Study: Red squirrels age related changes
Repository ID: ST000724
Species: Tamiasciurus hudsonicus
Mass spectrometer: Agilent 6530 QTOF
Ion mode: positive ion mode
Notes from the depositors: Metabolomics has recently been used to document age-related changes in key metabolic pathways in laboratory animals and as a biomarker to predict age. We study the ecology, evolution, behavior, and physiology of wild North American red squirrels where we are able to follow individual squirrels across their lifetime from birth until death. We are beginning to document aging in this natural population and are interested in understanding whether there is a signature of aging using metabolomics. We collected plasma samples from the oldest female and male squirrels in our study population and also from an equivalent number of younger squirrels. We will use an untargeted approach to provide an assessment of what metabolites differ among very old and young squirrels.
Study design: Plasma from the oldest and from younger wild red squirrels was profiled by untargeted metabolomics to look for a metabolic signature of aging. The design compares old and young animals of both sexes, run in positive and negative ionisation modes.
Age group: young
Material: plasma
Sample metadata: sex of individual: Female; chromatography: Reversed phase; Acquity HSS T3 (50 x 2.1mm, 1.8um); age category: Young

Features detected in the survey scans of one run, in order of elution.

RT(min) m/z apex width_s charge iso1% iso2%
25.58 144.970 3.2e3 46 - - -
25.58 167.065 2.7e3 8 - - -
25.58 537.397 2.7e3 4 - - -
25.58 765.596 2.3e3 9 - - -
25.58 146.957 2.2e3 54 - - -
25.59 880.744 4.3e3 10 - - -
25.59 757.610 3.7e3 10 - - -
25.60 735.559 2.5e3 3 - - -
25.60 667.618 2.3e3 8 - - -
25.61 822.605 7.2e3 6 1 58 -
25.61 928.769 3.7e3 9 - - -
25.61 758.598 3.3e3 6 1 65 -
25.61 848.711 3.1e3 8 1 60 -
25.61 419.786 2.7e3 6 2 54 -
25.61 717.547 2.6e3 5 - - -
25.61 393.295 2.5e3 11 - - -
25.61 926.759 2.3e3 8 - - -
25.62 730.573 2.5e3 6 - - -
25.62 170.984 2.5e3 96 - - -
25.62 144.067 2.3e3 5 - - -
25.62 895.741 2.3e3 11 - - -
25.62 167.069 2.8e3 6 - - -
25.62 939.758 2.2e3 23 - - -
25.62 718.639 2.1e3 6 - - -
25.63 929.760 1.3e4 10 - - -
25.63 879.743 6.3e3 10 - - -
25.63 589.483 4.9e3 6 1 42 -
25.63 924.792 3.3e3 10 - - -
25.64 697.583 1.1e4 10 1 23 -
25.64 851.716 2.7e3 6 - - -
25.64 718.625 2.3e3 7 - - -
25.64 479.407 2.1e3 4 - - -
25.65 174.957 9.7e3 211 - - -
25.65 851.705 2.8e3 11 - - -
25.65 272.949 2.6e3 9 - - -
25.65 977.759 2.4e3 11 - - -
25.65 992.769 2.3e3 9 1 71 -
25.66 901.736 9.2e3 9 1 56 47
25.66 847.679 5.4e3 10 - - -
25.66 899.712 5.3e3 10 - - -
